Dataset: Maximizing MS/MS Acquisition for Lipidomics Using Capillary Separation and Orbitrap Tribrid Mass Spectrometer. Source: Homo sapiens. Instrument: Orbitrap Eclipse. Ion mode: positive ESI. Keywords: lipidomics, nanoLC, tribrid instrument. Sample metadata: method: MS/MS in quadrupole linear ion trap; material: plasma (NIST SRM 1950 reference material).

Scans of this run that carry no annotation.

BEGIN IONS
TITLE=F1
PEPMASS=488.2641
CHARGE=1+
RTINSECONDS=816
378.730 50
347.314 43
327.228 87
281.268 50
158.952 72
135.054 206
133.118 98
121.937 43
121.041 74
119.091 999
107.125 45
102.076 55
83.045 49
74.108 467
END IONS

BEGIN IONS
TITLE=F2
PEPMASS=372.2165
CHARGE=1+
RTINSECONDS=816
356.059 117
314.203 123
313.378 192
286.013 271
285.045 100
147.036 110
129.012 252
119.016 341
111.051 202
101.050 114
91.066 159
85.068 999
73.010 194
59.959 176
END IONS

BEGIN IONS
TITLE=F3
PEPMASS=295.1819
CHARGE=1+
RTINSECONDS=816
277.191 58
239.128 80
226.999 155
225.050 999
222.129 85
221.055 113
193.085 63
165.028 67
137.079 57
133.087 69
123.090 59
91.042 238
73.065 230
57.009 181
END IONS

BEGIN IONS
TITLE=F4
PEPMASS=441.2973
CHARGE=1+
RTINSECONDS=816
424.255 120
423.027 179
406.360 112
352.023 999
284.139 127
199.062 218
181.068 157
134.948 126
133.064 275
126.958 117
119.048 768
102.054 139
89.098 261
85.078 181
END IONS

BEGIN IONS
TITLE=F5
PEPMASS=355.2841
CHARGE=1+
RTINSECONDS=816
340.318 32
299.088 37
284.980 355
268.890 40
267.145 41
249.169 34
123.111 34
119.035 999
109.098 31
91.008 228
72.926 219
56.935 59
END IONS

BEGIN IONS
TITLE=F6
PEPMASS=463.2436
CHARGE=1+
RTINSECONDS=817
446.175 123
430.164 517
360.027 999
359.333 152
358.919 244
354.283 404
342.031 160
341.012 82
339.209 74
299.140 75
166.964 89
149.088 106
91.012 118
73.082 177
END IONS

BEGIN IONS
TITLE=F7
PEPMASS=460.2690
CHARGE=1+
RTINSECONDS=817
265.062 50
151.005 52
150.053 62
135.072 126
133.036 338
120.103 83
119.107 999
97.041 31
END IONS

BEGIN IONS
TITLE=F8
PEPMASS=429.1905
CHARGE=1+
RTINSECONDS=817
411.251 60
358.980 587
341.033 83
208.923 69
205.101 76
204.121 177
203.145 139
166.957 69
148.982 135
133.090 999
119.093 157
98.954 230
90.987 131
73.057 136
END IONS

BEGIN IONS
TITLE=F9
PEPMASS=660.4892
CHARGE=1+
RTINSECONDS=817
643.396 182
586.119 494
449.201 93
388.948 92
309.233 109
273.120 95
221.262 101
176.982 340
133.093 913
89.068 999
87.051 152
85.079 487
83.088 187
71.046 323
END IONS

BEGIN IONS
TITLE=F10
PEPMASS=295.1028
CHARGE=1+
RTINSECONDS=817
277.179 94
238.076 57
221.045 999
203.103 429
178.986 83
175.170 96
165.056 171
161.033 507
124.017 107
122.992 157
56.979 273
END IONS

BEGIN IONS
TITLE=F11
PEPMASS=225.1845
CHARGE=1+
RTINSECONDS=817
208.965 54
207.081 94
197.073 66
150.989 53
147.002 94
123.075 59
109.091 61
105.031 560
95.037 87
81.036 436
79.065 145
68.990 114
56.986 123
54.958 999
END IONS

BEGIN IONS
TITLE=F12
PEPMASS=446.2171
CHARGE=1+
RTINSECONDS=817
359.976 840
358.878 179
354.236 145
342.151 134
203.990 113
203.098 202
202.110 144
149.097 139
123.072 122
119.049 213
102.109 150
98.986 999
91.025 206
72.967 197
END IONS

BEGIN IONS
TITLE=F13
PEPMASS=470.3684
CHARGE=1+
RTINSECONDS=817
453.299 244
452.312 217
414.150 250
399.278 270
327.250 318
177.098 413
142.077 400
133.130 936
123.081 183
89.078 727
86.996 214
84.962 175
74.085 999
59.061 224
END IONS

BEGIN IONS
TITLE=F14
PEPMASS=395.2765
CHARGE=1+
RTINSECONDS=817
395.274 999
377.286 75
335.162 212
301.049 82
225.058 94
199.141 142
197.091 64
170.983 45
135.057 50
132.979 338
123.150 44
121.028 131
95.118 38
83.016 45
END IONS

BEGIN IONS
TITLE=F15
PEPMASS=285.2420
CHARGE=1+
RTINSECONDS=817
268.882 435
267.186 452
225.188 616
159.954 708
144.039 955
143.034 696
142.014 845
99.127 999
97.072 400
95.082 565
88.061 478
71.008 452
56.955 691
54.977 439
END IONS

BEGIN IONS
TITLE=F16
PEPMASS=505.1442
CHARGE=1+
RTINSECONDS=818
487.170 371
419.150 134
418.706 189
417.215 218
411.109 456
250.059 166
167.098 695
166.049 322
164.984 999
148.971 230
133.060 159
122.947 453
121.000 871
107.923 147
END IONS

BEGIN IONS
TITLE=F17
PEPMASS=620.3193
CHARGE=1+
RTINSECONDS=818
602.306 74
542.979 51
478.348 50
455.268 45
451.267 59
435.068 40
384.971 58
340.047 66
296.044 49
241.197 40
184.065 999
141.081 50
133.000 48
125.069 61
END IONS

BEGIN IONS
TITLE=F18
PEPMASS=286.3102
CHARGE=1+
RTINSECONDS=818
269.100 371
268.229 531
251.108 375
233.230 287
201.075 999
163.142 326
135.059 434
123.132 273
96.980 421
95.110 381
85.048 502
80.989 255
69.002 409
56.926 547
END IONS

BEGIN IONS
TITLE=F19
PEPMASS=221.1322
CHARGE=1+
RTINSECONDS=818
193.082 67
179.093 352
165.006 226
161.088 180
151.052 45
143.096 999
137.060 187
133.143 53
128.033 104
105.108 220
95.091 96
91.032 918
73.021 415
57.025 213
END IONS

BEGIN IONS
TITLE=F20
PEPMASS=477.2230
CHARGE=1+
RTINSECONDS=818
370.157 173
300.112 144
296.085 150
239.946 125
239.053 148
225.954 110
225.065 114
222.028 102
167.053 107
150.047 109
135.098 170
133.092 290
120.041 108
119.065 999
END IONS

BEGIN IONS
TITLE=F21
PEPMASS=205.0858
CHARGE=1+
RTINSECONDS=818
191.117 906
188.064 387
178.095 272
165.057 931
164.010 714
160.047 283
150.000 999
148.945 806
133.016 183
125.032 190
120.003 210
91.000 370
56.976 228
54.933 186
END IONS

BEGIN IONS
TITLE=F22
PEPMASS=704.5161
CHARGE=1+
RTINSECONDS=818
687.732 124
548.248 94
483.135 85
348.989 89
221.268 113
203.135 91
183.982 112
177.072 163
158.953 84
133.030 966
89.042 999
86.933 84
85.059 561
71.001 304
END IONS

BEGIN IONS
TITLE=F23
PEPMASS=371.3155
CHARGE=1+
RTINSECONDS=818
355.127 211
314.309 197
286.855 477
285.052 351
129.137 241
119.046 215
110.965 226
100.994 184
91.081 346
86.038 233
84.985 999
72.922 465
59.972 162
56.984 153
END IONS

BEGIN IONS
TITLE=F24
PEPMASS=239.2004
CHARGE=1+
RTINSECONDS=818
221.145 999
183.116 260
133.041 340
123.092 308
119.049 321
109.039 341
105.063 536
95.121 359
90.972 878
89.033 299
81.067 260
72.931 272
69.025 270
56.930 638
END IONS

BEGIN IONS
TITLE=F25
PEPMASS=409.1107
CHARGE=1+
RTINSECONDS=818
391.142 143
353.283 87
351.265 59
349.214 121
334.997 74
297.160 56
289.041 59
271.025 822
228.954 999
214.929 60
211.107 58
197.007 88
123.068 107
95.091 63
END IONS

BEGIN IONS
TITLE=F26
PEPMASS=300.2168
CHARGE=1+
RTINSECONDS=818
282.280 488
265.091 157
216.110 256
202.074 218
193.223 149
145.172 166
143.153 180
123.110 628
103.984 187
102.105 296
99.992 244
86.093 999
81.038 298
56.974 372
END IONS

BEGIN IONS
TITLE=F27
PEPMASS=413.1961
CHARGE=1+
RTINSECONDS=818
395.208 153
385.122 121
301.316 153
188.972 114
133.063 999
129.152 99
119.066 871
115.100 116
110.971 167
101.086 102
100.121 101
82.981 154
71.073 123
56.984 162
END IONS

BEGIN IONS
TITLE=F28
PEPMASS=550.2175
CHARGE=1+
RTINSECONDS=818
372.082 169
335.134 999
301.053 157
300.051 152
295.937 141
241.989 146
241.072 345
240.035 380
239.035 340
224.208 137
222.992 219
222.000 201
221.031 144
137.993 153
END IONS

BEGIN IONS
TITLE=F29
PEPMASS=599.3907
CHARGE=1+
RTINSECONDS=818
546.581 155
467.243 175
398.953 161
385.188 181
313.110 184
298.184 999
251.005 210
215.863 270
202.009 175
184.074 650
133.044 217
123.117 154
118.971 233
102.075 136
END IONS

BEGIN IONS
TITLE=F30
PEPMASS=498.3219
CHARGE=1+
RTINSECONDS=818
452.242 173
445.273 179
283.175 127
202.085 172
184.099 167
177.088 183
139.033 142
133.159 242
123.152 216
102.084 999
100.123 160
89.046 154
84.986 148
81.061 132
END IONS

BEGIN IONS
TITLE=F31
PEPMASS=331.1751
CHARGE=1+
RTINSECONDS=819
313.191 166
271.017 193
252.972 97
246.921 95
228.898 274
176.960 102
175.021 128
149.987 101
148.879 131
130.999 116
113.029 104
108.009 367
98.990 999
90.978 217
END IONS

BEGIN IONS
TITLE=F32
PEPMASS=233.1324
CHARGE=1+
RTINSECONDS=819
218.078 999
191.088 337
177.063 435
173.182 182
163.041 267
149.011 249
135.057 275
121.094 283
109.144 220
107.069 306
104.976 198
68.913 296
57.001 363
54.954 205
END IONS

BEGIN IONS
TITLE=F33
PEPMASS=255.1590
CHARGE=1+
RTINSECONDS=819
213.097 164
199.150 999
195.057 251
157.089 341
109.150 151
107.093 125
97.054 186
95.110 157
83.073 180
81.049 137
71.091 126
68.980 193
56.947 325
54.966 128
END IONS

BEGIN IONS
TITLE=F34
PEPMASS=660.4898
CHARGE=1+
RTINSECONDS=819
643.233 293
619.119 187
375.252 173
308.826 135
283.165 161
177.168 225
133.900 137
133.100 736
131.037 175
125.965 130
89.124 999
86.955 125
85.014 233
70.998 202
END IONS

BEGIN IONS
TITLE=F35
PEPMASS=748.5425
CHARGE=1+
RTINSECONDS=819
730.250 252
688.219 339
540.542 196
478.068 290
428.180 192
410.863 191
273.701 214
177.160 344
135.106 262
133.062 999
123.058 184
116.843 194
89.071 600
71.096 338
END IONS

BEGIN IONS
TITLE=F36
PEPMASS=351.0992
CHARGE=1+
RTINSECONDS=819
256.298 45
202.021 75
195.082 49
163.994 46
138.092 626
124.132 221
101.012 50
99.047 999
88.996 59
85.111 42
81.003 69
71.015 46
56.948 65
54.903 46
END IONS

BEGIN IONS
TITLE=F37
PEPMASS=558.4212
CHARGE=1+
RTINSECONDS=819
541.477 359
444.221 205
397.227 480
379.839 257
215.146 238
176.998 869
175.003 212
132.992 999
130.896 226
119.126 614
117.076 475
113.006 227
85.018 514
58.985 389
END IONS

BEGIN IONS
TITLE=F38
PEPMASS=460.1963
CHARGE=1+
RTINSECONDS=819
265.073 55
151.014 59
149.995 53
135.086 116
133.094 346
120.040 86
119.045 999
97.014 37
82.071 35
END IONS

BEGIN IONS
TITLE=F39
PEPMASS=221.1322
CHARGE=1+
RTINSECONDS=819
180.069 405
176.121 99
166.051 238
161.953 241
144.083 957
143.116 519
138.066 182
106.122 142
105.082 169
92.018 670
91.113 999
73.988 220
72.980 517
56.980 147
END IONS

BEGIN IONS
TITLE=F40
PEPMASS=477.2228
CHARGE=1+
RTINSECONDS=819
371.053 499
301.045 403
297.037 317
240.162 225
238.888 223
226.999 338
225.008 356
223.174 354
221.080 247
167.027 235
135.101 227
133.084 293
120.087 627
119.068 999
END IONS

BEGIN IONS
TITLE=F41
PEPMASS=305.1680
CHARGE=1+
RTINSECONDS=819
287.180 203
259.123 179
199.225 999
164.945 822
164.055 906
135.061 142
123.156 112
121.053 154
109.041 172
95.071 192
85.045 103
80.962 98
69.012 101
56.906 101
END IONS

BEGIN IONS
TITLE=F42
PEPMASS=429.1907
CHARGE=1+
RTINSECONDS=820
395.155 110
360.062 434
359.281 178
342.075 104
216.150 849
167.049 118
134.060 285
133.071 999
123.089 286
119.010 340
99.071 178
91.037 167
81.040 91
73.030 152
END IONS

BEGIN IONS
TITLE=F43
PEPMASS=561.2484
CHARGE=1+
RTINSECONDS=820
545.447 125
447.304 80
412.212 78
307.158 116
263.220 326
219.095 248
177.120 97
134.049 267
133.090 999
121.092 85
119.093 135
102.110 65
89.072 355
87.029 64
END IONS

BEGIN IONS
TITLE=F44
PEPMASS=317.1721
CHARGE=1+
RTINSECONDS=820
299.213 999
271.143 695
261.320 505
243.089 509
217.216 598
177.161 432
159.133 442
147.098 564
145.024 486
133.063 627
123.099 923
109.084 523
96.960 441
95.013 455
END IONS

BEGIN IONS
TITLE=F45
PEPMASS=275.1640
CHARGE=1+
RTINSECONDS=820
257.174 109
197.024 607
173.117 39
147.083 46
135.089 30
123.086 32
109.054 34
105.095 999
95.092 62
85.080 57
57.040 48
END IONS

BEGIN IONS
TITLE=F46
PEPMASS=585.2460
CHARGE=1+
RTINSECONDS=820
567.266 331
539.246 254
525.233 382
485.185 300
469.093 380
385.103 300
202.148 999
198.165 270
184.094 483
166.199 316
132.989 356
123.068 356
119.150 975
102.068 584
END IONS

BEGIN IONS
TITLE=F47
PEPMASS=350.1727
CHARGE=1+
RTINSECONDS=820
333.111 208
295.086 557
291.054 219
228.122 312
202.059 321
184.147 199
136.998 596
135.958 999
133.052 187
124.989 190
124.143 332
123.105 629
102.066 334
57.006 211
END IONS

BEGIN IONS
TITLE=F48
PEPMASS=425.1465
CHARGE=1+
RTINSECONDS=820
407.250 283
389.201 238
293.130 156
261.134 999
233.127 594
204.990 259
203.091 236
177.079 312
164.960 739
133.066 362
119.065 690
101.135 230
99.018 302
68.974 170
END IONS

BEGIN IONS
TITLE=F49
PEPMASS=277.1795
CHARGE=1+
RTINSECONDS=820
236.154 999
235.102 151
231.215 127
222.052 270
221.136 124
176.176 100
166.002 124
165.141 98
161.989 222
161.113 161
95.070 97
59.904 205
58.004 181
57.011 519
END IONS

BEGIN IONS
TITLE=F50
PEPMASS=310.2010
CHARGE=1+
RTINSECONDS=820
310.204 999
293.278 207
292.218 85
265.153 262
249.968 84
247.082 292
219.191 192
149.074 135
123.999 98
123.007 92
100.971 452
97.027 147
58.925 363
56.999 276
END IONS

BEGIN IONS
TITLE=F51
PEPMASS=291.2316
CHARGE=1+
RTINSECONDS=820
273.209 636
255.114 399
249.130 535
231.148 197
197.099 516
175.104 185
123.029 533
121.084 999
109.097 412
95.091 329
89.022 279
84.995 408
81.079 207
56.975 489
END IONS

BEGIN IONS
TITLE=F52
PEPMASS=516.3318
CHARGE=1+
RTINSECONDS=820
415.311 31
355.417 32
184.037 283
135.032 65
120.090 32
119.008 287
104.080 195
102.063 999
101.132 31
100.105 35
85.089 97
END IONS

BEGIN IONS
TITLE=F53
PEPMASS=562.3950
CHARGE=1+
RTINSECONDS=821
545.367 157
447.297 160
307.147 102
263.189 277
219.163 187
177.168 109
165.146 125
134.076 180
133.018 999
121.109 136
119.079 147
102.079 86
89.064 365
87.052 80
END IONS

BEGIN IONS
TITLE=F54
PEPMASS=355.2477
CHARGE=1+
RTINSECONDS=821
340.251 135
337.246 65
299.185 88
285.066 761
281.225 52
269.032 122
267.203 72
199.192 61
119.108 999
109.053 65
95.036 66
91.010 568
72.989 464
57.016 131
END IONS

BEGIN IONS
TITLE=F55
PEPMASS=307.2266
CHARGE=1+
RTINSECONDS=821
289.191 440
271.202 205
247.232 233
229.120 185
212.987 276
166.990 170
159.019 170
137.031 180
123.166 243
121.002 999
109.066 355
95.038 237
80.986 206
56.996 254
END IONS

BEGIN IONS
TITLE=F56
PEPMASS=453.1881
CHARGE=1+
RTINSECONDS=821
436.186 98
435.310 114
393.107 48
241.196 31
210.180 133
136.093 52
135.088 106
133.033 44
123.034 34
121.020 43
120.043 545
119.125 999
END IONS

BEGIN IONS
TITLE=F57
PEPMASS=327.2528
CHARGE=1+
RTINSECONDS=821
309.142 202
291.131 84
271.143 92
251.251 93
250.855 80
233.038 286
215.113 143
175.016 188
153.048 196
98.995 999
85.081 81
80.992 82
66.982 89
57.022 142
END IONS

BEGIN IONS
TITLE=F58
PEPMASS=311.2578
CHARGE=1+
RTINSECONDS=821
293.047 69
275.198 90
239.047 999
227.056 99
224.934 428
221.055 710
122.994 88
109.146 100
95.035 76
91.092 259
83.002 104
73.020 189
69.040 93
56.924 153
END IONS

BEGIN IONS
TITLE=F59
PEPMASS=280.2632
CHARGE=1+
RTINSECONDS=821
262.221 35
207.066 47
150.005 846
149.105 999
123.055 56
109.112 50
101.029 81
97.042 47
95.010 70
81.030 55
57.927 70
56.918 111
END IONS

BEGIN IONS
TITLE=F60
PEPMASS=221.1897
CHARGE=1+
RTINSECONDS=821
193.110 59
192.041 45
179.065 259
175.120 47
164.993 179
161.075 164
143.050 974
137.104 153
128.089 89
105.101 211
95.064 104
91.056 999
73.034 465
57.011 178
END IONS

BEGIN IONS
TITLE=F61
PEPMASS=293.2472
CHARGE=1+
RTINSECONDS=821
237.081 70
233.163 33
209.060 43
197.084 139
181.101 41
149.035 91
123.064 999
101.060 92
56.936 42
END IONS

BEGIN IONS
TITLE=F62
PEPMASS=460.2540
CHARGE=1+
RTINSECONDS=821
265.069 52
151.068 60
150.054 65
135.082 126
133.126 342
120.118 90
119.157 999
97.045 31
82.009 37
END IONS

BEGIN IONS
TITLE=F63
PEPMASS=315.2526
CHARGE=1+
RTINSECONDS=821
260.106 105
216.129 999
188.109 197
187.137 146
176.054 281
158.991 163
139.061 76
123.097 200
121.128 78
102.023 485
91.049 103
84.988 81
80.998 113
56.982 116
END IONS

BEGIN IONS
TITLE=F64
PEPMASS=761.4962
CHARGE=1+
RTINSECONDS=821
733.298 137
581.062 118
449.368 999
358.785 110
357.114 89
335.401 84
334.997 128
300.982 140
299.101 91
282.981 123
238.886 100
184.081 145
148.985 200
73.004 93
END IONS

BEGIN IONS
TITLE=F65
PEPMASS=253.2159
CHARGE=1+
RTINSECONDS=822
235.151 330
197.077 475
141.042 304
123.028 332
109.086 494
98.968 376
97.010 428
95.097 927
83.027 363
81.038 696
71.077 321
68.954 650
56.939 999
54.972 417
END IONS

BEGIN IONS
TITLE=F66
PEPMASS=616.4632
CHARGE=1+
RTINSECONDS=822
599.489 289
459.049 100
378.906 83
273.234 155
229.282 134
177.045 372
133.074 943
117.028 124
89.033 999
87.028 89
85.075 377
83.058 117
73.031 107
71.032 247
END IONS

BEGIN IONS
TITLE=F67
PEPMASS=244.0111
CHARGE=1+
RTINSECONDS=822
226.066 96
216.047 155
169.985 46
159.928 368
157.912 72
131.934 80
129.951 87
123.101 50
111.987 122
103.035 56
84.905 86
83.042 999
72.989 269
54.956 813
END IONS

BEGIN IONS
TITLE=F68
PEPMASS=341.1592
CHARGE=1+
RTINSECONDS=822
325.018 85
323.214 54
285.125 62
229.153 34
225.125 34
98.977 999
91.039 346
81.020 39
73.012 330
54.893 98
END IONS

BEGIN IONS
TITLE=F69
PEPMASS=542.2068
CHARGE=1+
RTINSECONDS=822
525.158 372
524.300 85
489.430 66
471.243 108
469.201 999
453.334 122
194.960 85
183.981 91
133.048 138
123.143 76
104.054 80
102.113 72
101.070 75
86.969 66
END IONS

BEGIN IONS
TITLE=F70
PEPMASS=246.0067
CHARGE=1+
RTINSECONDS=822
217.997 250
190.012 77
164.135 68
161.913 503
159.970 85
134.006 104
131.994 84
115.016 999
99.046 88
97.109 140
83.045 116
73.035 75
69.030 515
55.021 71
END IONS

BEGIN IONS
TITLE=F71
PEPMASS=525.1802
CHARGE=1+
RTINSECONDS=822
507.526 49
507.138 50
483.143 39
469.056 999
461.983 33
447.158 37
413.042 338
393.003 35
359.844 50
337.186 83
336.771 32
307.244 39
184.072 46
133.141 37
END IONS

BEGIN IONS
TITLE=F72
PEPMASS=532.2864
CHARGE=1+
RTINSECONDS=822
395.165 428
285.241 173
170.173 161
158.942 488
125.101 223
124.090 111
123.110 676
122.073 150
118.899 136
107.052 110
100.000 999
83.963 369
83.010 216
81.064 172
END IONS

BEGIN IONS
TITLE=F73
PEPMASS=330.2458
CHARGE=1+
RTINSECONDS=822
295.253 87
240.980 98
201.111 87
148.970 562
123.021 166
113.037 428
98.966 136
97.062 110
95.134 350
90.985 999
85.106 192
83.054 93
69.057 100
66.985 422
END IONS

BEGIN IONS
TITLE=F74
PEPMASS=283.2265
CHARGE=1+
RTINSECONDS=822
142.087 999
54.903 104
END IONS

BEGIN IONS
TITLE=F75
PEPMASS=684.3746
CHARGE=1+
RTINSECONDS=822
429.015 551
358.968 999
358.331 62
355.091 437
341.077 132
299.071 166
285.084 100
239.008 187
225.006 185
221.173 113
148.972 59
133.028 125
119.098 121
72.966 107
END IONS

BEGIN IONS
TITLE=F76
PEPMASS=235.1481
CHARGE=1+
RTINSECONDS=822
219.187 33
217.214 32
179.060 999
175.059 36
123.084 105
119.071 32
109.063 30
105.080 40
95.084 52
90.965 42
56.959 961
END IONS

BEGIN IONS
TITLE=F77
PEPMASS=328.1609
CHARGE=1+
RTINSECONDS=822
293.189 104
268.130 109
239.041 999
225.105 274
221.081 653
152.933 66
123.093 100
99.041 182
91.103 81
85.089 106
81.039 87
72.886 77
71.018 77
56.957 94
END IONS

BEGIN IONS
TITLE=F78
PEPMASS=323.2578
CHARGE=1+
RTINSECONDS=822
305.204 807
205.059 273
200.180 660
199.226 430
135.111 306
133.001 339
123.041 999
121.012 267
110.998 298
99.081 358
95.074 378
83.024 297
68.973 315
57.035 263
END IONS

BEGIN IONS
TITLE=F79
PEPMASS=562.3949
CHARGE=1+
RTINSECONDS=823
545.220 171
345.218 152
308.267 226
294.166 138
263.959 206
263.087 141
241.262 288
220.054 150
217.092 220
134.088 192
133.071 999
119.126 493
90.044 166
89.030 291
END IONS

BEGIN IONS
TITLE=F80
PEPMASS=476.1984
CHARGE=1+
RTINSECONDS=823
461.258 366
412.275 361
372.139 542
334.801 509
241.034 335
225.099 246
203.039 323
202.133 999
167.055 283
132.960 342
123.124 709
120.102 483
119.026 361
102.063 493
END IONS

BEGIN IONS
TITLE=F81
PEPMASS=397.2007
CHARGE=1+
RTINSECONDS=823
343.167 201
299.206 210
213.033 217
199.066 703
143.043 166
129.031 107
123.146 78
119.097 999
111.067 127
101.106 246
82.996 220
71.068 106
56.996 395
54.931 196
END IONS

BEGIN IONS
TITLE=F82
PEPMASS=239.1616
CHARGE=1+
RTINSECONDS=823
221.068 71
123.094 36
119.142 999
105.051 40
91.036 257
56.994 45
END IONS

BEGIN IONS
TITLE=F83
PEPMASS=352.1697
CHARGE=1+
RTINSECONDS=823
335.192 54
292.071 50
195.109 71
163.985 49
138.009 999
136.016 51
133.033 90
124.095 286
123.106 164
99.032 834
85.110 86
81.075 51
71.013 46
56.947 64
END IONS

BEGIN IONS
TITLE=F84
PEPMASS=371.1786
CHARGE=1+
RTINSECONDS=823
355.083 260
300.999 226
285.056 746
268.929 125
166.996 147
149.021 172
147.035 401
129.052 999
110.993 693
101.001 401
91.058 445
72.984 438
71.052 196
56.971 176
END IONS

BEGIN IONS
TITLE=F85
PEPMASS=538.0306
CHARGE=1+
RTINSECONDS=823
520.161 216
476.952 257
456.959 426
417.014 999
389.073 230
301.156 814
300.830 591
299.948 500
299.107 452
298.776 561
167.088 318
149.071 525
104.081 260
61.980 237
END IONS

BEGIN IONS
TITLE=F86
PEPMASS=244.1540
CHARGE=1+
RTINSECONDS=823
226.155 136
215.958 248
188.067 139
159.937 512
157.909 88
132.012 102
129.978 80
114.038 70
112.042 182
84.880 146
83.094 999
72.957 254
68.934 80
54.968 854
END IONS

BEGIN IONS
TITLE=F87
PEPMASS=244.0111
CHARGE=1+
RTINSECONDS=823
227.143 378
217.068 401
203.069 543
189.097 595
162.993 869
161.022 822
145.048 849
133.108 366
119.128 501
98.988 751
95.082 369
84.101 999
56.921 672
54.916 779
END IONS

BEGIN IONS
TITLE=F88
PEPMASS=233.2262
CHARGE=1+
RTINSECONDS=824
218.088 999
215.082 248
205.125 212
191.140 196
177.032 270
173.051 186
149.002 194
135.058 228
123.157 172
121.051 172
109.087 220
107.120 258
95.093 248
56.963 211
END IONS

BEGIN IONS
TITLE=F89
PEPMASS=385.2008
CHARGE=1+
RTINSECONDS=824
329.110 105
298.983 261
295.093 144
239.080 418
227.011 139
225.014 999
221.084 325
166.982 174
149.001 190
133.023 94
119.079 234
98.993 182
91.019 134
73.033 143
END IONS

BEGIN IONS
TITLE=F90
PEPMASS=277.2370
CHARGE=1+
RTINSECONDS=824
235.133 999
221.122 345
217.120 76
203.131 81
183.132 104
179.085 165
177.086 89
175.090 74
164.995 221
161.091 247
159.021 144
157.056 84
133.027 62
57.005 494
END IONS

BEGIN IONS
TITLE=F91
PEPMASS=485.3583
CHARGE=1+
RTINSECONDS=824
468.381 367
467.307 238
385.118 357
363.045 421
284.062 194
202.097 527
184.118 597
177.088 211
134.060 223
133.121 936
123.124 474
102.067 545
89.119 999
71.047 240
END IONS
